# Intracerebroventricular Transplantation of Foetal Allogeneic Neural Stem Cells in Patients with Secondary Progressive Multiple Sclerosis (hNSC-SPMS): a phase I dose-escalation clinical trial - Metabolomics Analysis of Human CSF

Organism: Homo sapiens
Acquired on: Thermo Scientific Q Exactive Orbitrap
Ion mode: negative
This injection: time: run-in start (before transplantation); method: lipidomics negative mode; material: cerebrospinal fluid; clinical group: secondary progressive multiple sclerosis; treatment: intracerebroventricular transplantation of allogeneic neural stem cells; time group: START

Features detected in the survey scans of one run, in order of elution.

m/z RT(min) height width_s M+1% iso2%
163.0866 2.64 6.9e4 8 - -
178.0976 2.64 6.2e4 10 - -
202.9870 2.64 5.1e4 4 - -
433.0292 2.66 1.1e5 10 - -
461.3976 2.66 9.0e4 5 - -
311.1689 2.66 7.7e4 7 - -
508.0307 2.66 7.1e4 6 - -
317.0548 2.66 5.7e4 6 - -
212.1288 2.66 4.7e4 5 - -
526.0588 2.67 7.0e4 2 - -
660.0271 2.68 1.1e5 12 - -
822.1673 2.68 8.7e4 3 - -
157.0971 2.68 6.8e4 9 - -
195.1134 2.68 6.1e4 7 - -
224.6754 2.68 5.1e4 9 - -
168.1020 2.68 4.3e4 7 - -
656.1243 2.69 1.2e5 4 - -
305.9637 2.71 1.0e5 9 - -
585.0989 2.71 9.4e4 7 - -
306.9612 2.71 8.0e4 6 - -
179.9041 2.73 1.1e5 16 - -
371.1208 2.73 9.3e4 8 - -
359.0117 2.73 9.1e4 22 - -
157.0607 2.73 5.0e4 9 - -
192.9804 2.73 4.9e4 9 - -
224.6711 2.75 8.2e4 8 - -
397.2438 2.75 7.7e4 7 - -
391.0195 2.75 6.3e4 8 - -
152.0049 2.75 6.0e4 6 - -
137.0263 2.75 3.9e4 14 - -
418.9596 2.77 1.2e5 9 - -
967.1938 2.77 1.0e5 6 - -
339.0011 2.77 1.0e5 16 - -
603.0573 2.77 1.0e5 15 - -
761.0413 2.79 9.3e4 9 - -
965.1964 2.79 7.9e4 6 - -
319.0342 2.81 1.2e5 3 - -
311.2957 2.83 1.0e5 4 - -
417.0726 2.84 7.6e4 5 - -
372.0503 2.85 1.1e5 21 - -
673.1499 2.85 1.0e5 15 - -
522.3791 2.86 9.2e4 5 - -
551.1472 2.87 1.2e5 6 - -
337.3115 2.87 1.1e5 9 - -
526.1095 2.87 8.4e4 8 - -
530.1368 2.89 1.1e5 8 - -
151.0122 2.90 1.1e5 6 - -
164.8177 2.90 9.4e4 7 - -
1116.2136 2.90 9.2e4 8 - -
297.5811 2.90 9.0e4 19 - -
296.5113 2.90 7.0e4 7 - -
149.1982 2.92 8.5e4 14 - -
358.0136 2.93 1.2e5 2 - -
168.0400 2.95 7.3e4 18 - -
824.1653 2.97 9.7e4 3 - -
785.0541 2.97 7.6e4 3 - -
535.1538 2.97 7.2e4 6 - -
210.0661 2.97 6.0e4 10 - -
884.1130 2.97 5.3e4 12 - -
754.1047 2.97 5.1e4 3 - -
297.2798 2.97 4.5e4 10 - -
1001.2570 2.97 3.7e4 3 - -
438.8224 2.97 3.5e4 14 - -
687.1143 2.97 1.1e5 5 - -
425.2769 2.97 9.2e4 5 - -
339.3269 2.97 5.3e4 9 - -
159.9747 2.97 4.8e4 7 - -
164.0821 2.97 4.7e4 48 - -
211.0635 2.97 4.1e4 8 - -
277.1840 2.97 3.6e4 2 - -
641.0141 2.98 8.4e4 6 - -
738.0929 2.98 5.6e4 9 - -
351.2514 2.98 5.3e4 9 - -
375.0245 2.98 4.8e4 8 - -
341.2230 2.98 4.3e4 3 - -
212.1288 2.98 3.4e4 4 - -
641.1068 2.99 1.1e5 8 47 36
894.2051 2.99 6.0e4 4 - -
895.2042 2.99 5.8e4 3 - -
867.1876 2.99 4.5e4 3 - -
163.0606 2.99 4.3e4 8 - -
254.0744 2.99 3.2e4 4 - -
571.1117 3.00 7.8e4 8 - -
831.0834 3.00 7.0e4 10 - -
538.1315 3.00 4.6e4 7 - -
699.1484 3.01 8.1e4 6 - -
725.1261 3.01 7.9e4 6 - -
1147.2745 3.01 7.8e4 5 - -
524.3314 3.01 7.5e4 3 - -
807.1030 3.01 6.4e4 8 - -
710.1647 3.01 5.4e4 5 70 -
715.1813 3.01 3.4e4 5 - -
657.1410 3.03 1.2e5 5 51 -
453.0370 3.03 1.0e5 6 - -
479.0722 3.03 9.3e4 5 - -
1148.2774 3.03 9.0e4 4 90 78
389.0582 3.03 8.7e4 5 - -
222.6832 3.03 7.7e4 4 - -
305.9640 3.03 7.4e4 8 - -
414.9981 3.03 6.5e4 3 - -
